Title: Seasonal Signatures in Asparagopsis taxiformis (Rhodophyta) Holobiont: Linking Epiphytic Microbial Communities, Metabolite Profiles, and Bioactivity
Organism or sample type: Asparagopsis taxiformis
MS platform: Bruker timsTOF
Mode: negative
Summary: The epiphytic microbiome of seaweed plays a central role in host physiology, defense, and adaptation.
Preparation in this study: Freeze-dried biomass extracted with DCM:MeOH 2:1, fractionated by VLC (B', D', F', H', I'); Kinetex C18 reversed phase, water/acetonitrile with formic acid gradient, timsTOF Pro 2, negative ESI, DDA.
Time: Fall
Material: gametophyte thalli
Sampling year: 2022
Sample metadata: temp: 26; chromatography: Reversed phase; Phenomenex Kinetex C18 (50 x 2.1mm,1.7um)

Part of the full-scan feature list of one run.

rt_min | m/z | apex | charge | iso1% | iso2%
11.75 | 196.903 | 1.4e3 | - | - | -
11.77 | 198.896 | 2.1e3 | - | - | -
11.77 | 136.878 | 1.6e3 | - | - | -
11.78 | 276.876 | 4.7e3 | - | - | -
11.78 | 119.947 | 2.3e3 | - | - | -
11.80 | 134.973 | 2.7e3 | - | - | -
11.80 | 138.875 | 1.8e3 | - | - | -
11.80 | 130.952 | 1.4e3 | - | - | -
11.82 | 180.926 | 2.6e3 | - | - | -
11.82 | 410.824 | 1.4e3 | - | - | -
11.84 | 156.955 | 2.0e3 | - | - | -
11.85 | 246.899 | 5.4e3 | - | - | -
11.85 | 408.830 | 1.3e3 | - | - | -
11.87 | 368.838 | 1.6e3 | - | - | -
11.89 | 286.891 | 4.9e3 | - | - | -
11.91 | 354.859 | 2.0e3 | - | - | -
11.91 | 248.895 | 1.9e3 | - | - | -
11.93 | 392.856 | 4.2e3 | - | - | -
11.93 | 458.828 | 3.2e3 | - | - | -
11.93 | 120.949 | 2.3e3 | - | - | -
11.93 | 116.973 | 2.1e3 | - | - | -
11.93 | 288.889 | 2.0e3 | - | - | -
11.93 | 188.906 | 1.8e3 | - | - | -
11.95 | 498.820 | 1.8e3 | - | - | -
11.95 | 596.786 | 1.6e3 | - | - | -
11.99 | 145.971 | 1.5e3 | - | - | -
12.02 | 226.830 | 1.4e3 | - | - | -
12.02 | 240.872 | 1.3e3 | - | - | -
12.04 | 652.790 | 1.9e3 | - | - | -
12.04 | 474.849 | 1.8e3 | - | - | -
12.06 | 522.807 | 2.7e3 | - | - | -
12.06 | 734.736 | 1.5e3 | - | - | -
12.08 | 434.855 | 3.7e3 | - | - | -
12.08 | 628.772 | 2.7e3 | - | - | -
12.08 | 726.750 | 2.1e3 | - | - | -
12.10 | 640.783 | 3.8e3 | - | - | -
12.10 | 310.936 | 2.6e3 | - | - | -
12.10 | 562.800 | 2.5e3 | - | - | -
12.10 | 534.819 | 1.8e3 | - | - | -
12.10 | 401.371 | 1.7e3 | - | - | -
12.10 | 520.828 | 1.5e3 | - | - | -
12.10 | 256.927 | 1.5e3 | - | - | -
12.10 | 601.798 | 1.3e3 | - | - | -
12.12 | 350.871 | 4.6e3 | - | - | -
12.12 | 416.900 | 3.0e3 | - | - | -
12.12 | 840.700 | 2.3e3 | - | - | -
12.12 | 587.800 | 2.2e3 | - | - | -
12.12 | 216.935 | 2.0e3 | - | - | -
12.12 | 322.899 | 1.9e3 | - | - | -
12.12 | 162.894 | 1.6e3 | - | - | -
12.12 | 758.753 | 1.5e3 | - | - | -
12.12 | 295.907 | 1.4e3 | - | - | -
12.12 | 164.898 | 1.3e3 | - | - | -
12.14 | 930.690 | 2.6e3 | - | - | -
12.14 | 362.891 | 2.0e3 | - | - | -
12.14 | 482.872 | 1.9e3 | - | - | -
12.14 | 852.717 | 1.8e3 | - | - | -
12.14 | 593.808 | 1.8e3 | - | - | -
12.14 | 609.789 | 1.3e3 | - | - | -
12.14 | 864.716 | 1.1e3 | - | - | -
12.16 | 579.813 | 5.5e3 | 1 | 37 | -
12.16 | 456.835 | 4.3e3 | - | - | -
12.16 | 375.871 | 3.9e3 | - | - | -
12.16 | 140.978 | 3.7e3 | - | - | -
12.16 | 685.777 | 3.1e3 | - | - | -
12.16 | 620.786 | 3.0e3 | - | - | -
12.16 | 381.876 | 2.4e3 | - | - | -
12.16 | 626.792 | 2.1e3 | - | - | -
12.16 | 693.765 | 2.1e3 | - | - | -
12.16 | 746.748 | 2.1e3 | - | - | -
12.16 | 414.866 | 2.0e3 | - | - | -
12.16 | 361.884 | 2.0e3 | - | - | -
12.16 | 244.875 | 1.8e3 | - | - | -
12.16 | 468.854 | 1.6e3 | - | - | -
12.16 | 799.729 | 1.4e3 | - | - | -
12.17 | 718.762 | 5.4e3 | - | - | -
12.17 | 408.856 | 4.3e3 | - | - | -
12.17 | 114.934 | 2.9e3 | - | - | -
12.17 | 428.859 | 2.5e3 | - | - | -
12.17 | 673.768 | 2.5e3 | - | - | -
12.17 | 567.803 | 2.0e3 | - | - | -
12.17 | 679.775 | 1.9e3 | - | - | -
12.17 | 425.849 | 1.8e3 | - | - | -
12.19 | 546.826 | 5.1e3 | - | - | -
12.19 | 310.878 | 4.3e3 | - | - | -
12.19 | 162.960 | 4.2e3 | - | - | -
12.19 | 540.822 | 2.6e3 | - | - | -
12.19 | 176.896 | 2.2e3 | - | - | -
12.19 | 646.787 | 2.0e3 | - | - | -
12.19 | 668.769 | 1.4e3 | - | - | -
12.19 | 368.385 | 1.3e3 | - | - | -
12.19 | 226.830 | 1.2e3 | - | - | -
12.21 | 632.795 | 4.5e3 | - | - | -
12.21 | 376.907 | 3.7e3 | - | - | -
12.21 | 373.886 | 2.7e3 | - | - | -
12.21 | 166.958 | 2.4e3 | - | - | -
12.21 | 771.744 | 2.1e3 | - | - | -
12.21 | 573.811 | 1.8e3 | - | - | -
12.21 | 732.755 | 1.8e3 | - | - | -
12.21 | 470.840 | 1.7e3 | - | - | -
12.21 | 690.761 | 1.7e3 | - | - | -
12.21 | 351.891 | 1.6e3 | - | - | -
12.21 | 694.761 | 1.5e3 | - | - | -
12.21 | 682.773 | 1.3e3 | - | - | -
12.23 | 665.781 | 4.5e3 | - | - | -
12.23 | 559.816 | 3.9e3 | - | - | -
12.23 | 738.759 | 2.2e3 | - | - | -
12.23 | 160.950 | 1.9e3 | - | - | -
12.23 | 779.732 | 1.7e3 | - | - | -
12.23 | 629.788 | 1.7e3 | - | - | -
12.23 | 526.830 | 1.5e3 | - | - | -
12.23 | 348.389 | 1.5e3 | - | - | -
12.23 | 654.785 | 1.4e3 | - | - | -
12.23 | 478.831 | 1.2e3 | - | - | -
12.24 | 355.874 | 2.9e3 | - | - | -
12.24 | 402.869 | 1.7e3 | - | - | -
12.24 | 662.770 | 1.7e3 | - | - | -
12.24 | 331.896 | 1.3e3 | - | - | -
12.26 | 401.871 | 3.3e3 | - | - | -
12.26 | 641.779 | 1.9e3 | - | - | -
12.26 | 596.785 | 1.5e3 | - | - | -
12.26 | 584.795 | 1.2e3 | - | - | -
12.26 | 637.777 | 1.2e3 | - | - | -
12.28 | 564.793 | 2.0e3 | - | - | -
12.28 | 344.878 | 1.5e3 | - | - | -
12.30 | 384.877 | 4.0e3 | - | - | -
12.30 | 244.906 | 3.0e3 | - | - | -
12.30 | 270.943 | 2.5e3 | - | - | -
12.30 | 576.806 | 1.5e3 | - | - | -
12.30 | 385.872 | 1.4e3 | - | - | -
12.30 | 429.849 | 1.3e3 | - | - | -
12.30 | 350.839 | 1.2e3 | - | - | -
12.31 | 417.861 | 3.8e3 | - | - | -
12.31 | 195.906 | 3.0e3 | - | - | -
12.31 | 396.862 | 2.0e3 | - | - | -
12.31 | 556.801 | 1.9e3 | - | - | -
12.31 | 184.968 | 1.5e3 | - | - | -
12.31 | 372.867 | 1.3e3 | - | - | -
12.33 | 204.971 | 2.0e3 | - | - | -
12.33 | 246.943 | 2.0e3 | - | - | -
12.33 | 142.997 | 1.9e3 | - | - | -
12.33 | 450.839 | 1.6e3 | - | - | -
12.35 | 364.876 | 2.1e3 | - | - | -
12.35 | 348.889 | 1.7e3 | - | - | -
12.35 | 555.810 | 1.5e3 | - | - | -
12.35 | 397.861 | 1.4e3 | - | - | -
12.35 | 490.821 | 1.2e3 | - | - | -
12.36 | 376.867 | 1.9e3 | - | - | -
12.36 | 670.759 | 1.8e3 | - | - | -
12.36 | 449.845 | 1.5e3 | - | - | -
12.38 | 164.979 | 1.0e3 | - | - | -
12.40 | 178.963 | 1.9e3 | - | - | -
12.40 | 446.840 | 1.6e3 | - | - | -
12.40 | 500.817 | 1.4e3 | - | - | -
12.42 | 393.859 | 1.4e3 | - | - | -
12.42 | 523.824 | 1.2e3 | - | - | -
12.45 | 330.881 | 2.2e3 | - | - | -
12.45 | 638.772 | 1.3e3 | - | - | -
12.47 | 370.873 | 3.5e3 | - | - | -
12.47 | 436.844 | 2.6e3 | - | - | -
12.47 | 476.837 | 1.7e3 | - | - | -
12.47 | 304.901 | 1.6e3 | - | - | -
12.47 | 311.895 | 1.4e3 | - | - | -
12.48 | 272.884 | 2.4e3 | - | - | -
12.52 | 474.849 | 1.4e3 | - | - | -
12.54 | 386.847 | 1.4e3 | - | - | -
12.54 | 291.896 | 1.3e3 | - | - | -
12.62 | 452.814 | 1.8e3 | - | - | -
12.66 | 264.909 | 2.9e3 | - | - | -
12.67 | 158.944 | 1.9e3 | - | - | -
12.74 | 198.937 | 1.5e3 | - | - | -
12.81 | 500.816 | 1.5e3 | - | - | -
12.84 | 172.959 | 1.6e3 | - | - | -
12.84 | 154.948 | 1.5e3 | - | - | -
12.93 | 346.848 | 1.4e3 | - | - | -
12.93 | 220.901 | 1.3e3 | - | - | -
12.95 | 224.916 | 2.7e3 | - | - | -
13.05 | 176.936 | 2.1e3 | - | - | -
13.07 | 260.893 | 1.8e3 | - | - | -
13.27 | 142.996 | 1.5e3 | - | - | -
13.29 | 217.003 | 3.8e3 | - | - | -
13.31 | 195.906 | 1.3e3 | - | - | -
13.43 | 141.017 | 4.7e3 | - | - | -
13.43 | 270.943 | 1.9e3 | - | - | -
13.44 | 308.885 | 1.2e3 | - | - | -
13.46 | 154.947 | 1.3e3 | - | - | -
13.48 | 330.880 | 1.6e3 | - | - | -
13.50 | 204.971 | 2.0e3 | - | - | -
13.50 | 346.847 | 1.5e3 | - | - | -
13.50 | 450.819 | 1.3e3 | - | - | -
13.53 | 328.881 | 4.4e3 | - | - | -
13.53 | 434.847 | 3.3e3 | - | - | -
13.53 | 306.898 | 1.9e3 | - | - | -
13.55 | 311.893 | 2.2e3 | - | - | -
13.55 | 470.838 | 1.4e3 | - | - | -
13.56 | 222.915 | 5.0e3 | - | - | -
13.56 | 458.829 | 1.6e3 | - | - | -
13.56 | 606.781 | 1.3e3 | - | - | -
13.58 | 156.943 | 2.2e3 | - | - | -
13.58 | 500.816 | 2.1e3 | - | - | -
13.58 | 246.930 | 1.4e3 | - | - | -
13.58 | 436.844 | 1.4e3 | - | - | -
13.58 | 361.869 | 1.3e3 | - | - | -
13.60 | 344.879 | 2.1e3 | - | - | -
13.62 | 394.852 | 4.5e3 | - | - | -
13.62 | 291.896 | 2.4e3 | - | - | -
13.62 | 347.887 | 2.0e3 | - | - | -
13.62 | 450.825 | 1.2e3 | - | - | -
13.63 | 440.861 | 5.2e3 | - | - | -
13.63 | 417.858 | 2.0e3 | - | - | -
13.63 | 364.875 | 1.8e3 | - | - | -
13.63 | 372.862 | 1.2e3 | - | - | -
13.65 | 506.833 | 3.2e3 | - | - | -
13.65 | 612.798 | 2.0e3 | - | - | -
13.67 | 144.965 | 3.5e3 | - | - | -
13.67 | 310.936 | 1.8e3 | - | - | -
13.67 | 416.900 | 1.6e3 | - | - | -
13.67 | 246.943 | 1.4e3 | - | - | -
13.69 | 299.045 | 3.0e3 | - | - | -
13.69 | 376.907 | 2.1e3 | - | - | -
13.69 | 367.883 | 1.8e3 | - | - | -
13.69 | 343.064 | 1.4e3 | - | - | -
13.69 | 522.807 | 1.3e3 | - | - | -
13.71 | 301.053 | 4.3e3 | - | - | -
13.71 | 512.982 | 2.0e3 | - | - | -
13.73 | 407.017 | 2.4e3 | - | - | -
13.73 | 341.045 | 1.8e3 | - | - | -
13.75 | 315.159 | 5.3e3 | - | - | -
13.75 | 355.151 | 2.1e3 | - | - | -
13.77 | 182.989 | 3.9e3 | - | - | -
13.77 | 140.978 | 3.6e3 | - | - | -
13.79 | 195.906 | 1.4e3 | - | - | -
13.81 | 288.888 | 3.0e3 | - | - | -
13.81 | 546.826 | 1.5e3 | - | - | -
13.82 | 162.961 | 3.7e3 | - | - | -
13.82 | 416.842 | 3.1e3 | - | - | -
13.82 | 166.958 | 2.2e3 | - | - | -
13.82 | 262.908 | 1.8e3 | - | - | -
13.82 | 364.876 | 1.5e3 | - | - | -
13.84 | 458.829 | 1.5e3 | - | - | -
13.86 | 244.906 | 3.3e3 | - | - | -
13.86 | 456.836 | 2.1e3 | - | - | -
13.86 | 118.952 | 1.8e3 | - | - | -
13.88 | 350.871 | 3.6e3 | - | - | -
13.88 | 244.875 | 2.2e3 | - | - | -
13.88 | 138.911 | 2.0e3 | - | - | -
13.88 | 410.825 | 1.3e3 | - | - | -
13.89 | 310.878 | 3.8e3 | - | - | -
13.89 | 392.856 | 1.7e3 | - | - | -
13.91 | 209.155 | 3.1e3 | - | - | -
13.91 | 184.968 | 1.3e3 | - | - | -
13.93 | 204.914 | 4.8e3 | - | - | -
13.93 | 757.536 | 2.6e3 | - | - | -
13.93 | 182.825 | 1.8e3 | - | - | -
13.95 | 292.193 | 5.4e3 | - | - | -
13.95 | 265.148 | 3.1e3 | - | - | -
13.95 | 118.927 | 1.2e3 | - | - | -
13.98 | 206.155 | 3.0e3 | - | - | -
14.00 | 311.169 | 3.5e3 | - | - | -
14.05 | 305.216 | 3.9e3 | - | - | -
14.07 | 325.185 | 3.7e3 | - | - | -
14.07 | 178.903 | 1.6e3 | - | - | -
14.14 | 339.200 | 2.8e3 | - | - | -
14.17 | 136.878 | 1.3e3 | - | - | -
14.21 | 138.875 | 1.8e3 | - | - | -
14.26 | 443.142 | 1.8e3 | - | - | -
14.26 | 405.157 | 1.1e3 | - | - | -
14.27 | 366.166 | 2.7e3 | - | - | -
14.27 | 469.240 | 2.0e3 | - | - | -
14.31 | 199.171 | 3.4e3 | - | - | -
14.31 | 419.152 | 1.8e3 | - | - | -
14.34 | 467.231 | 2.9e3 | - | - | -
14.34 | 307.196 | 2.3e3 | - | - | -
14.34 | 535.212 | 1.2e3 | - | - | -
14.36 | 475.386 | 1.4e3 | - | - | -
14.39 | 678.553 | 1.4e3 | - | - | -
14.39 | 449.295 | 1.4e3 | - | - | -
14.41 | 474.388 | 4.0e3 | - | - | -
14.41 | 701.594 | 2.0e3 | - | - | -
14.43 | 533.407 | 4.4e3 | 1 | 43 | -
14.43 | 444.245 | 3.1e3 | - | - | -
14.43 | 255.233 | 2.3e3 | - | - | -
14.43 | 679.548 | 1.7e3 | - | - | -
14.43 | 100.934 | 1.5e3 | - | - | -
14.45 | 467.287 | 5.1e3 | 1 | 38 | -
14.45 | 718.315 | 5.0e3 | - | - | -
14.45 | 677.550 | 2.5e3 | - | - | -
14.45 | 327.180 | 1.8e3 | - | - | -
14.45 | 617.482 | 1.8e3 | - | - | -
14.45 | 489.269 | 1.6e3 | - | - | -
14.45 | 172.843 | 1.5e3 | - | - | -
14.45 | 184.864 | 1.3e3 | - | - | -
14.46 | 465.225 | 2.2e3 | - | - | -
14.46 | 375.294 | 2.2e3 | - | - | -
14.46 | 641.573 | 2.1e3 | - | - | -
14.48 | 330.291 | 4.7e3 | - | - | -
14.48 | 453.271 | 2.6e3 | - | - | -
14.48 | 519.391 | 2.6e3 | - | - | -
14.50 | 445.240 | 4.0e3 | 1 | 35 | -
14.50 | 213.186 | 2.0e3 | - | - | -
14.51 | 116.962 | 1.5e3 | - | - | -
14.55 | 429.248 | 3.3e3 | 1 | 36 | -
14.55 | 533.352 | 3.2e3 | - | - | -
14.55 | 119.947 | 2.0e3 | - | - | -
14.55 | 719.318 | 1.6e3 | - | - | -
14.58 | 156.955 | 2.0e3 | - | - | -
14.65 | 239.202 | 3.2e3 | - | - | -
14.67 | 240.079 | 1.4e3 | - | - | -
14.67 | 188.906 | 1.4e3 | - | - | -
14.69 | 221.067 | 1.6e3 | - | - | -
14.69 | 690.283 | 1.2e3 | - | - | -
14.73 | 134.895 | 1.9e3 | - | - | -
14.78 | 248.896 | 1.7e3 | - | - | -
14.80 | 368.837 | 1.2e3 | - | - | -
14.83 | 120.949 | 1.4e3 | - | - | -
14.87 | 354.861 | 1.3e3 | - | - | -
14.89 | 556.796 | 1.4e3 | - | - | -
